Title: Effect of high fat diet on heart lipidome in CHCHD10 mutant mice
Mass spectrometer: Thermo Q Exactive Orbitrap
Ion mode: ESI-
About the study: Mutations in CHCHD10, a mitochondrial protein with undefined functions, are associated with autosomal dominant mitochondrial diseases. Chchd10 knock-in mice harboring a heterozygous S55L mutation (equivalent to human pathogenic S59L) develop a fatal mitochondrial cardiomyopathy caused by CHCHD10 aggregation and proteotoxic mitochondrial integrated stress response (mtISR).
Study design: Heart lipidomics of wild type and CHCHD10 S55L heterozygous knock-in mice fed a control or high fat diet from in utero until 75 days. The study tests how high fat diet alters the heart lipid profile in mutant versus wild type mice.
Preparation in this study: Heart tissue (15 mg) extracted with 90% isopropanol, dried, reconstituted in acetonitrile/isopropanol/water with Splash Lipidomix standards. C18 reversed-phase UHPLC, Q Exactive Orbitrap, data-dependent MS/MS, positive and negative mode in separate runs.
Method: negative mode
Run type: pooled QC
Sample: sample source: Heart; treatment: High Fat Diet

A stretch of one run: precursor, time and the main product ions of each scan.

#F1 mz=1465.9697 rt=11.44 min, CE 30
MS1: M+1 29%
73.936, 69
85.907, 69
90.098, 65
229.910, 80
411.005, 87
519.656, 84
557.305, 90
585.235, 100

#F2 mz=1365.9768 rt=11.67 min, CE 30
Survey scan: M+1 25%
148.149, 71
150.899, 63
150.961, 83
338.734, 91
509.834, 78
1057.347, 84
1120.349, 96
1138.011, 93
1354.196, 100

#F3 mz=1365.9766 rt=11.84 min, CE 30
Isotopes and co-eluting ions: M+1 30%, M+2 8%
157.922, 97
425.486, 86
472.656, 91
531.432, 97
646.289, 94
1088.096, 99
1196.425, 100

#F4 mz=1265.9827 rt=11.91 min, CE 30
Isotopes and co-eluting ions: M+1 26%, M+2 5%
195.145, 80
285.803, 99
368.785, 87
409.839, 95
740.511, 100
880.112, 86
995.298, 88

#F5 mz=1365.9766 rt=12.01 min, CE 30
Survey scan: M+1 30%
56.973, 61
56.987, 59
258.043, 88
752.455, 100
818.576, 95
1208.122, 81

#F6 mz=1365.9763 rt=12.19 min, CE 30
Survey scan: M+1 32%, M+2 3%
140.149, 60
286.327, 91
383.203, 73
478.190, 71
540.425, 74
561.688, 100
908.716, 81

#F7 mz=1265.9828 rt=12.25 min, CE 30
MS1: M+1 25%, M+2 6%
59.016, 65
140.972, 81
396.357, 76
1135.117, 100

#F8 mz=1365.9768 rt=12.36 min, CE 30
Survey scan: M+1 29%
67.894, 70
231.936, 76
641.374, 100
835.604, 91

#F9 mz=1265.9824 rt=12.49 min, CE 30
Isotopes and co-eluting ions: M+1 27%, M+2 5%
54.637, 74
81.690, 81
86.375, 88
89.396, 84
114.545, 94
115.139, 81
733.958, 100

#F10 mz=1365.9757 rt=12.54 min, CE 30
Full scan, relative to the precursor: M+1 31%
75.900, 78
102.012, 81
162.050, 84
395.030, 90
456.024, 84
514.441, 87
521.313, 86
984.757, 100

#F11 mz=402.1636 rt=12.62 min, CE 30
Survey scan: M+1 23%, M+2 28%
54.936, 5
61.988, 7
99.926, 50
115.920, 8
116.928, 12
118.900, 47
118.924, 35
135.903, 32
137.847, 5
152.188, 5
366.187, 43
402.163, 100

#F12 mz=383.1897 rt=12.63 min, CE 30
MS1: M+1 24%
68.094, 5
99.926, 49
109.081, 5
115.921, 34
116.929, 75
154.866, 6
231.015, 5
325.185, 6
372.778, 5
383.189, 100

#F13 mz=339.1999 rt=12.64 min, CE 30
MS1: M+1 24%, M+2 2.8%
61.988, 2
90.115, 1
183.011, 4
236.921, 2
267.199, 2
339.200, 100

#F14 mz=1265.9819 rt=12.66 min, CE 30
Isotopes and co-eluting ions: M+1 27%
75.952, 74
88.111, 69
106.866, 67
272.770, 72
277.077, 87
442.930, 89
472.881, 87
607.552, 84
655.912, 77
1048.364, 100

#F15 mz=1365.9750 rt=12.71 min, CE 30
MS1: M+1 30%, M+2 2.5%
336.829, 100
407.467, 92
686.207, 87
713.192, 93
714.948, 87

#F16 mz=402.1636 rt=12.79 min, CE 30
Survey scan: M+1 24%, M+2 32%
56.078, 5
99.926, 40
115.920, 10
116.928, 6
118.900, 45
118.924, 30
134.895, 6
135.902, 6
193.964, 5
285.727, 5
366.187, 39
402.163, 100

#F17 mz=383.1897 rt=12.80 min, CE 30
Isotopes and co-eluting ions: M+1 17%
57.011, 6
79.080, 6
99.926, 47
115.920, 28
116.929, 86
176.836, 7
325.182, 8
383.189, 100

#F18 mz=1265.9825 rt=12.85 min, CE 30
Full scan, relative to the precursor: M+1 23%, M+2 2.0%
69.586, 70
71.346, 60
112.668, 74
116.069, 86
123.175, 82
148.658, 79
202.156, 76
1113.826, 100

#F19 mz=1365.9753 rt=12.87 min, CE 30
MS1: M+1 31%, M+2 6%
144.896, 77
498.394, 82
602.232, 91
756.765, 91
884.737, 100
1053.470, 98

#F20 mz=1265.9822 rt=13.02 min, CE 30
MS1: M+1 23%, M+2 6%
327.354, 100
393.988, 97
741.080, 87
753.037, 92
902.447, 93

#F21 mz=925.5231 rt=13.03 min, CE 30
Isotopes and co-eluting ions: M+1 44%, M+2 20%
78.959, 61
82.994, 9
113.960, 8
152.996, 33
171.006, 65
233.033, 9
279.233, 100
281.249, 19
300.843, 8
415.225, 11
477.786, 9
904.608, 10

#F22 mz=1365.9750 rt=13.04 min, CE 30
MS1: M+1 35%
58.908, 64
71.079, 69
106.115, 84
132.061, 76
213.256, 75
239.141, 83
335.405, 89
423.708, 84
475.177, 84
811.042, 100

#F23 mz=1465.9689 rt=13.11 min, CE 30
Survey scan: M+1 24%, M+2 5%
77.025, 93
95.020, 66
179.832, 83
263.961, 77
311.086, 99
345.363, 82
473.964, 77
518.995, 85
588.241, 90
838.079, 100
1168.813, 93

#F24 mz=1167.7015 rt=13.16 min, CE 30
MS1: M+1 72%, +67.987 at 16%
53.894, 33
87.008, 53
130.015, 53
145.909, 44
305.150, 48
306.082, 100
456.135, 58
472.440, 43
777.889, 55
928.074, 60
981.538, 53
1083.752, 48

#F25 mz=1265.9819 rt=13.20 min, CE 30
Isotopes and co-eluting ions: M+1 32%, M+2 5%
56.920, 60
275.307, 95
308.093, 100
310.730, 80
315.358, 84
553.996, 86
1211.183, 100

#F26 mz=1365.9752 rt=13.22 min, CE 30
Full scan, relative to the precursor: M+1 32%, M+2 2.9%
440.031, 80
470.344, 83
734.316, 86
833.929, 90
898.246, 84
908.440, 87
927.070, 92
984.264, 100

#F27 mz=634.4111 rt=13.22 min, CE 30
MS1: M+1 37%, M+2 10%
61.988, 100
274.336, 4
409.282, 5
433.769, 5

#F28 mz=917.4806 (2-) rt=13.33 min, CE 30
57.983, 48
69.928, 55
87.008, 100
87.308, 48
89.015, 46
99.022, 47
140.071, 60
140.718, 49
169.977, 51
304.826, 48
308.126, 67
341.751, 62
791.457, 61
1486.263, 83
1763.351, 73

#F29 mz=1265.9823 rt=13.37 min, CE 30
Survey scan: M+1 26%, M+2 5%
72.288, 81
91.189, 70
91.806, 100
122.622, 91
148.641, 87
149.336, 74
220.056, 83
226.568, 79
444.181, 93
557.701, 93

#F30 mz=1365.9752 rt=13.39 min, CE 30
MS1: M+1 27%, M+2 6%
91.911, 71
101.085, 71
109.942, 58
117.017, 76
337.378, 74
542.097, 72
993.525, 100
1350.696, 100

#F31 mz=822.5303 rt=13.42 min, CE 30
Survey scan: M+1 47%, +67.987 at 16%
50.970, 6
162.845, 8
168.042, 9
227.201, 100
229.194, 8
283.241, 10
287.258, 7
327.233, 61
518.156, 7
628.244, 8
761.446, 9
762.501, 39

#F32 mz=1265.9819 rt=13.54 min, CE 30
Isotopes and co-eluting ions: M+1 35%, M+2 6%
60.886, 54
149.102, 86
193.006, 77
335.660, 93
609.196, 92
636.933, 93
798.382, 100
852.928, 80
873.878, 85

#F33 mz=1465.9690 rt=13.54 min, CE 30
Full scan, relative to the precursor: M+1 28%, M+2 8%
140.931, 77
149.017, 72
265.790, 73
320.344, 67
428.321, 73
1136.473, 88
1169.885, 98
1390.904, 100

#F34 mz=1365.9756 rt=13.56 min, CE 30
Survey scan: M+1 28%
63.924, 64
63.986, 68
118.998, 76
168.925, 82
322.954, 100
525.447, 89

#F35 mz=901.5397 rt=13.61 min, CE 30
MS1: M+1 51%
57.951, 19
59.013, 83
78.959, 33
152.996, 19
184.939, 20
241.012, 96
242.772, 20
299.259, 64
303.233, 100
308.154, 22
385.928, 19
394.818, 20
587.847, 19
789.323, 21
901.541, 35

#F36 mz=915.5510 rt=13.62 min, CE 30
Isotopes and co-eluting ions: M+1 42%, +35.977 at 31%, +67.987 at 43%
61.988, 100
235.897, 7
373.229, 6
477.384, 8
654.875, 7

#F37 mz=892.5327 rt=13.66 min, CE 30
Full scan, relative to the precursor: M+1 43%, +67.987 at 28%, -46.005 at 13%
55.916, 9
112.985, 100
221.787, 11
223.100, 10
305.844, 11
323.349, 11
516.992, 12
789.094, 13
807.756, 14
867.380, 13

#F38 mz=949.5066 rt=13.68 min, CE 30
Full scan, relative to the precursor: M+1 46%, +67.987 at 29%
208.783, 28
234.753, 26
241.012, 28
255.233, 100
274.958, 27
283.247, 30
355.844, 26
390.690, 29
525.987, 29
701.440, 30
881.509, 50

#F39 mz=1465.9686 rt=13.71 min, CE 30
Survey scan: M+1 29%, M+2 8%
89.028, 65
175.149, 73
233.115, 82
238.201, 75
313.321, 78
616.548, 77
703.840, 79
1245.615, 100

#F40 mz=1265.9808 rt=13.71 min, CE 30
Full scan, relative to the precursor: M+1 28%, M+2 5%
62.060, 72
90.873, 66
97.106, 73
217.957, 87
860.084, 91
975.975, 100

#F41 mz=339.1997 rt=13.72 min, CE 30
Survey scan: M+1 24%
60.056, 2
94.093, 2
107.039, 2
132.132, 2
135.063, 3
183.012, 3
195.201, 2
222.919, 3
241.158, 3
339.200, 100

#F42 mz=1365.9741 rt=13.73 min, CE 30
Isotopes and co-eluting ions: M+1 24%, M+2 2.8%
69.959, 72
102.898, 77
116.075, 74
308.166, 100

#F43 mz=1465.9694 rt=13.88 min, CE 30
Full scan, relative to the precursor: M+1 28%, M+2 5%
165.798, 65
238.233, 64
287.742, 73
651.487, 100

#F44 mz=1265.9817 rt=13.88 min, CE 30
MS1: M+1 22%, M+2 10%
137.155, 82
357.934, 100
360.840, 86
778.795, 89
865.845, 96
890.759, 90

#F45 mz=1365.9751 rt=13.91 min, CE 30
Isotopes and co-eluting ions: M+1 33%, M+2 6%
61.042, 57
75.018, 63
314.070, 70
665.748, 94
921.093, 100
953.989, 84

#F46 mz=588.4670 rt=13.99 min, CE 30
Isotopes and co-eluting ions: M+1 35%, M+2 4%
78.905, 2
223.059, 2
265.863, 2
276.862, 3
588.466, 100

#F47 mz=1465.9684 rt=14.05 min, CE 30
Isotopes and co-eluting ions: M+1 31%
77.057, 91
84.092, 67
103.900, 65
237.782, 79
969.562, 100

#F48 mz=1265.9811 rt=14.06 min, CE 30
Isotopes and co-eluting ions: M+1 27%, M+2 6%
74.097, 74
77.110, 70
181.951, 81
195.983, 72
263.280, 87
326.054, 90
470.170, 85
473.976, 82
572.334, 91
713.504, 100

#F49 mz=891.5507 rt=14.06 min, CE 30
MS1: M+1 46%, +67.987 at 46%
57.017, 4
61.988, 100
152.996, 6
186.057, 5
255.232, 6
279.232, 7
399.276, 7
497.961, 6
578.724, 6
657.271, 6

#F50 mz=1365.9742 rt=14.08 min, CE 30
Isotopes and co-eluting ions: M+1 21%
54.236, 29
62.423, 29
74.481, 34
84.744, 51
91.806, 100
91.811, 42
91.985, 37
94.589, 37
112.583, 37
189.959, 38
296.289, 44

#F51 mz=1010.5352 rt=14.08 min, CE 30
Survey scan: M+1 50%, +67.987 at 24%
51.911, 6
70.043, 5
73.944, 6
112.986, 100
163.797, 7
706.672, 7
